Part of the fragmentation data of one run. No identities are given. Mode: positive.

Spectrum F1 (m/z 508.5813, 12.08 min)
strong (>30%): 508.5813
medium (5-30%): 109.1034 124.0887 254.2879 256.2635 282.3172 284.2881 286.3129 312.3246 492.5531

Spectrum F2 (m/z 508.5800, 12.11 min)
strong (>30%): 508.5804
medium (5-30%): 205.2047 207.2086 254.2503 254.2880 256.2678 257.2952 268.2965 282.3207 315.2716

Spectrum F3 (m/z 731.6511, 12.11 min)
strong (>30%): 184.0728 731.6450
medium (5-30%): 175.1708 214.1565 338.2919 660.5828 661.5965 670.6248 671.6454 729.6046

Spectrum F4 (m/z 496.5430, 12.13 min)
strong (>30%): 494.5340 494.5632 496.5432
medium (5-30%): 97.0636 217.0726 235.2056 254.2832 258.2806 382.9444 426.7587

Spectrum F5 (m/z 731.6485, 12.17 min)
strong (>30%): 184.0718 731.6495
medium (5-30%): 110.0666 261.1710 275.1547 449.3655 660.5827 669.6131 728.6243 729.6074

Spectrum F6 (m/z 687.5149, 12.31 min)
strong (>30%): 619.5211
medium (5-30%): 124.0902 192.1381 291.2681 392.2939 467.4106 619.6450 620.5327 627.6066 685.4411

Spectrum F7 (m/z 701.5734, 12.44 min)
strong (>30%): 184.0740
medium (5-30%): 107.9683 122.1034 141.1620 263.9475 641.5453 644.5983 645.5652 699.6324 701.5770

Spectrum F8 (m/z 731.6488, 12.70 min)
strong (>30%): 184.0714 731.6452
medium (5-30%): 152.1448 179.1767 234.9677 276.2177 339.2908 674.0803 694.8989 729.5973

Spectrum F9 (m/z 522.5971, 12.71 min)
strong (>30%): 522.5976
weak (<5%): 193.0069 268.2947 270.3149 280.1503 330.1842 441.2908 506.5720 520.4800 520.5427

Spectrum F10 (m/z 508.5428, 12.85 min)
strong (>30%): 508.5442
medium (5-30%): 124.0905 254.2809 269.3130 316.2072 440.3423 492.5575 505.5150 506.3841 506.5214

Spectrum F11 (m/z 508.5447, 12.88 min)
strong (>30%): 508.5456
medium (5-30%): 121.0625 242.2822 254.2816 256.2560 270.2342 353.1649 421.2530 505.5161 506.5174

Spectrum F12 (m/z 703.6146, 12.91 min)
strong (>30%): 184.0705 701.5702 703.6152
medium (5-30%): 161.0825 185.0743 205.1099 226.9520 643.6019 700.6222 701.6686

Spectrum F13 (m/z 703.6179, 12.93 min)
strong (>30%): 184.0729 701.5668 703.6146
medium (5-30%): 111.0890 177.0095 226.9473 298.1242 658.5791 700.1444 701.6038

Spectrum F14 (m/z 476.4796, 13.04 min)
strong (>30%): 476.4829
medium (5-30%): 99.0436 119.0064 124.0858 125.0846 137.1034 148.9842 158.9699 344.2333 407.2337

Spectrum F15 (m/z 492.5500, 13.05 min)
strong (>30%): 125.0979 162.9952 235.1290 240.2640 258.2846 268.2983 272.2971 282.3128 286.3087 478.5302

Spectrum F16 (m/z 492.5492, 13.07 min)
strong (>30%): 200.9777 220.9910 240.2666 258.2770 268.2954 270.3155 317.1765 373.1956 478.5307 492.5554

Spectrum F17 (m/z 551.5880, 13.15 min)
strong (>30%): 492.5499
medium (5-30%): 135.0029 152.0788 193.0128 198.8595 282.3209 283.3217 429.2387 524.3420 549.6134

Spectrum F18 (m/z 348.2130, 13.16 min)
strong (>30%): 148.0865 230.1390
medium (5-30%): 124.0900 149.0723 165.1128 206.1383 207.1236 231.1389 249.1532 323.2064

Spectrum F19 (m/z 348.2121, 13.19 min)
strong (>30%): 230.1385
medium (5-30%): 123.0874 148.0869 165.1152 189.1119 191.0960 206.1402 207.1256 231.1364 248.1474

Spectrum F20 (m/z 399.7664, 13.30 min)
strong (>30%): 163.0162 184.0705 321.2088 331.2116 339.2195 357.2287
medium (5-30%): 256.0034 274.0115 340.2328 379.7500

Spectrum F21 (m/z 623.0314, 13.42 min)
strong (>30%): 540.0066 623.0305
medium (5-30%): 126.0581 252.9830 331.9487 351.9664 413.9794 428.8263 440.7932 461.1610

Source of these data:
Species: Homo sapiens
MS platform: maXis
Treatment: culture in medium at set pH
Material: cystic fibrosis sputum
Dose: pH 5.5
Clinical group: cystic fibrosis
Study: WinCF pH Experiment Dec 2015
Keywords: Cystic Fibrosis
